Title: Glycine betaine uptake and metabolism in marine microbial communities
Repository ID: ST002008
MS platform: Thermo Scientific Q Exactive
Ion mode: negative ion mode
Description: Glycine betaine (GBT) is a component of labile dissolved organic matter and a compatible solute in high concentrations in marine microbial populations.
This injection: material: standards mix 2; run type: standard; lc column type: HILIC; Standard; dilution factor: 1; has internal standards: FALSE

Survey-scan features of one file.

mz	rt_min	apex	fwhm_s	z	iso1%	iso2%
284.268	13.07	1.2e5	11	-	-	-
60.947	13.10	2.6e5	204	-	-	-
60.978	13.10	2.5e5	21	-	-	-
206.952	13.10	2.4e5	16	-	-	-
198.956	13.10	1.7e5	16	-	-	-
190.974	13.12	2.6e5	17	-	-	-
188.954	13.12	2.3e5	19	-	-	-
112.998	13.13	1.7e5	75	-	-	-
131.035	13.15	6.7e5	7	-	-	-
132.983	13.15	5.0e5	10	-	-	-
107.024	13.15	2.5e5	8	-	-	-
146.072	13.15	2.1e5	42	-	-	-
99.019	13.15	1.7e5	7	-	-	-
72.992	13.15	1.4e5	7	-	-	-
134.035	13.16	4.3e5	8	-	-	-
133.013	13.16	3.5e5	26	-	-	-
256.947	13.16	1.4e5	16	-	-	-
157.051	13.18	5.8e5	8	-	-	-
147.067	13.18	3.3e5	12	-	-	-
189.078	13.18	3.0e5	10	-	-	-
213.073	13.23	1.7e5	85	-	-	-
115.003	13.23	1.3e5	12	-	-	-
107.933	13.23	9.0e4	8	-	-	-
229.012	13.24	5.6e5	15	-	-	-
60.967	13.24	5.1e5	11	-	-	-
151.973	13.27	1.3e5	11	-	-	-
226.927	13.29	2.6e5	17	-	-	-
61.005	13.29	2.3e5	17	-	-	-
114.019	13.29	1.7e5	27	-	-	-
228.002	13.29	1.7e5	9	-	-	-
189.947	13.30	1.9e5	10	-	-	-
324.910	13.32	2.0e5	8	-	-	-
107.037	13.32	1.5e5	14	-	-	-
214.081	13.32	1.5e5	52	-	-	-
206.952	13.32	1.4e5	8	-	-	-
114.925	13.33	2.0e5	12	-	-	-
152.966	13.33	2.0e5	14	-	-	-
190.940	13.35	2.5e5	9	-	-	-
228.924	13.35	1.7e5	11	-	-	-
266.920	13.35	1.6e5	11	-	-	-
171.138	13.35	1.5e5	21	-	-	-
208.929	13.37	1.5e5	13	-	-	-
60.870	13.38	6.8e5	12	-	-	-
122.035	13.38	6.5e5	5	-	-	-
136.051	13.38	5.8e5	9	-	-	-
82.029	13.38	5.8e5	12	-	-	-
66.009	13.38	5.7e5	7	-	-	-
95.024	13.38	4.9e5	4	-	-	-
108.019	13.38	4.2e5	7	-	-	-
82.040	13.38	3.8e5	19	-	-	-
110.035	13.38	3.8e5	10	-	-	-
124.051	13.38	3.6e5	13	-	-	-
426.023	13.38	3.5e5	16	-	-	-
99.019	13.38	3.3e5	7	-	-	-
71.013	13.38	3.2e5	14	-	-	-
90.009	13.38	3.1e5	9	-	-	-
111.019	13.38	2.4e5	24	-	-	-
125.035	13.38	2.0e5	16	-	-	-
129.091	13.38	1.8e5	208	-	-	-
160.051	13.38	1.8e5	9	-	-	-
185.082	13.38	1.5e5	13	-	-	-
100.039	13.38	1.4e5	9	-	-	-
187.946	13.38	1.3e5	10	-	-	-
228.089	13.38	1.3e5	9	-	-	-
74.024	13.40	1.8e5	22	-	-	-
129.055	13.41	1.5e5	74	-	-	-
150.066	13.43	4.1e5	16	-	-	-
198.078	13.43	2.5e5	16	-	-	-
210.059	13.43	1.2e5	12	-	-	-
148.051	13.44	5.8e5	16	-	-	-
134.035	13.44	5.6e5	16	-	-	-
120.056	13.44	5.6e5	28	-	-	-
81.045	13.44	3.8e5	16	-	-	-
162.067	13.44	3.4e5	25	-	-	-
107.024	13.44	3.2e5	18	-	-	-
123.055	13.44	3.1e5	14	-	-	-
138.066	13.44	2.5e5	16	-	-	-
111.055	13.44	2.4e5	22	-	-	-
97.040	13.44	2.1e5	15	-	-	-
466.003	13.44	1.5e5	16	-	-	-
152.046	13.44	1.5e5	17	-	-	-
164.082	13.44	1.4e5	7	-	-	-
202.073	13.46	2.1e5	20	-	-	-
89.023	13.46	1.6e5	26	-	-	-
201.078	13.46	1.3e5	7	-	-	-
213.089	13.46	1.2e5	7	-	-	-
130.040	13.49	5.6e5	29	-	-	-
187.062	13.49	2.8e5	6	-	-	-
144.056	13.49	2.3e5	21	-	-	-
133.040	13.49	1.7e5	21	-	-	-
173.046	13.49	1.6e5	17	-	-	-
587.029	13.49	1.2e5	7	-	-	-
61.027	13.51	3.3e5	38	-	-	-
92.049	13.51	1.2e5	16	-	-	-
282.020	13.52	6.3e5	9	-	-	-
71.013	13.52	1.4e5	20	-	-	-
137.035	13.57	2.0e5	22	-	-	-
190.073	13.57	1.7e5	24	-	-	-
166.054	13.57	1.4e5	43	-	-	-
215.074	13.57	1.3e5	16	-	-	-
157.051	13.58	4.5e5	10	-	-	-
171.067	13.58	4.5e5	7	-	-	-
172.062	13.58	1.9e5	11	-	-	-
185.082	13.58	9.2e4	9	-	-	-
122.035	13.60	4.3e5	7	-	-	-
175.062	13.60	3.5e5	24	-	-	-
177.078	13.60	2.6e5	26	-	-	-
60.979	13.60	1.9e5	24	-	-	-
160.051	13.60	1.6e5	5	-	-	-
121.040	13.60	1.5e5	10	-	-	-
210.078	13.60	1.4e5	5	-	-	-
61.010	13.61	1.5e5	11	-	-	-
143.070	13.61	9.1e4	15	-	-	-
121.051	13.63	6.5e5	7	-	-	-
118.040	13.63	5.2e5	27	-	-	-
159.067	13.63	4.2e5	26	-	-	-
119.024	13.63	1.8e5	8	-	-	-
93.008	13.63	1.6e5	9	-	-	-
100.039	13.63	1.1e5	8	-	-	-
85.028	13.65	1.5e5	49	-	-	-
180.958	13.66	3.3e5	21	-	-	-
265.910	13.66	1.9e5	8	-	-	-
133.984	13.66	1.8e5	19	-	-	-
249.970	13.66	1.2e5	10	-	-	-
246.930	13.68	1.9e5	18	-	-	-
118.008	13.68	1.6e5	44	-	-	-
214.934	13.68	1.5e5	29	-	-	-
174.974	13.68	1.1e5	6	-	-	-
60.870	13.69	6.2e5	12	-	-	-
61.036	13.69	2.5e5	15	-	-	-
80.011	13.69	1.6e5	44	-	-	-
184.938	13.69	1.6e5	19	-	-	-
122.967	13.69	1.2e5	17	-	-	-
238.949	13.71	3.1e5	8	-	-	-
190.974	13.71	2.3e5	17	-	-	-
171.138	13.71	1.8e5	26	-	-	-
322.919	13.71	1.3e5	8	-	-	-
60.967	13.72	3.8e5	16	-	-	-
188.954	13.72	2.0e5	18	-	-	-
272.925	13.72	1.6e5	21	-	-	-
125.035	13.72	1.3e5	12	-	-	-
343.046	13.72	1.2e5	12	-	-	-
149.008	13.72	9.7e4	8	-	-	-
256.947	13.75	1.7e5	14	-	-	-
222.915	13.75	1.6e5	18	-	-	-
61.010	13.77	2.0e5	5	-	-	-
256.911	13.77	1.1e5	11	-	-	-
134.981	13.79	1.9e5	44	-	-	-
198.956	13.79	1.3e5	8	-	-	-
206.952	13.80	1.9e5	13	-	-	-
60.957	13.83	3.6e5	29	-	-	-
280.906	13.83	1.9e5	27	-	-	-
61.017	13.85	6.0e5	5	-	-	-
61.002	13.85	4.5e5	9	-	-	-
114.935	13.85	2.4e5	6	-	-	-
99.008	13.85	1.7e5	5	-	-	-
60.967	13.86	4.9e5	8	-	-	-
96.008	13.86	1.3e5	13	-	-	-
178.950	13.91	1.4e5	10	-	-	-
210.059	13.91	1.4e5	8	-	-	-
74.024	13.91	1.1e5	5	-	-	-
249.970	13.93	1.3e5	21	-	-	-
213.073	13.94	1.6e5	184	-	-	-
138.019	13.94	1.3e5	11	-	-	-
114.935	13.96	2.5e5	6	-	-	-
228.000	13.97	2.3e5	19	-	-	-
61.036	13.97	2.0e5	9	-	-	-
201.078	13.97	9.2e4	14	-	-	-
123.901	13.99	1.5e5	11	-	-	-
79.956	14.00	2.6e5	11	-	-	-
215.074	14.00	1.4e5	27	-	-	-
111.019	14.00	1.1e5	6	-	-	-
96.976	14.00	1.1e5	7	-	-	-
120.971	14.00	1.1e5	11	-	-	-
143.071	14.02	9.7e4	10	-	-	-
210.908	14.04	1.7e5	8	-	-	-
91.029	14.05	4.9e5	9	-	-	-
60.979	14.05	2.6e5	13	-	-	-
61.009	14.05	1.4e5	9	-	-	-
190.073	14.05	1.3e5	13	-	-	-
89.023	14.05	1.3e5	27	-	-	-
136.939	14.08	4.9e5	31	-	-	-
152.917	14.08	2.0e5	23	-	-	-
72.992	14.08	1.6e5	18	-	-	-
216.897	14.08	1.5e5	21	-	-	-
141.001	14.08	1.1e5	9	-	-	-
202.073	14.11	1.5e5	23	-	-	-
138.937	14.11	9.9e4	7	-	-	-
118.040	14.13	5.4e5	4	-	-	-
92.024	14.13	5.3e5	13	-	-	-
105.045	14.13	4.7e5	20	-	-	-
131.035	14.13	4.7e5	11	-	-	-
121.051	14.13	4.5e5	12	-	-	-
157.051	14.13	3.9e5	16	-	-	-
134.035	14.13	3.9e5	11	-	-	-
133.051	14.13	3.9e5	9	-	-	-
66.009	14.13	3.8e5	12	-	-	-
61.027	14.13	3.5e5	6	-	-	-
130.040	14.13	3.4e5	13	-	-	-
176.932	14.13	3.2e5	32	-	-	-
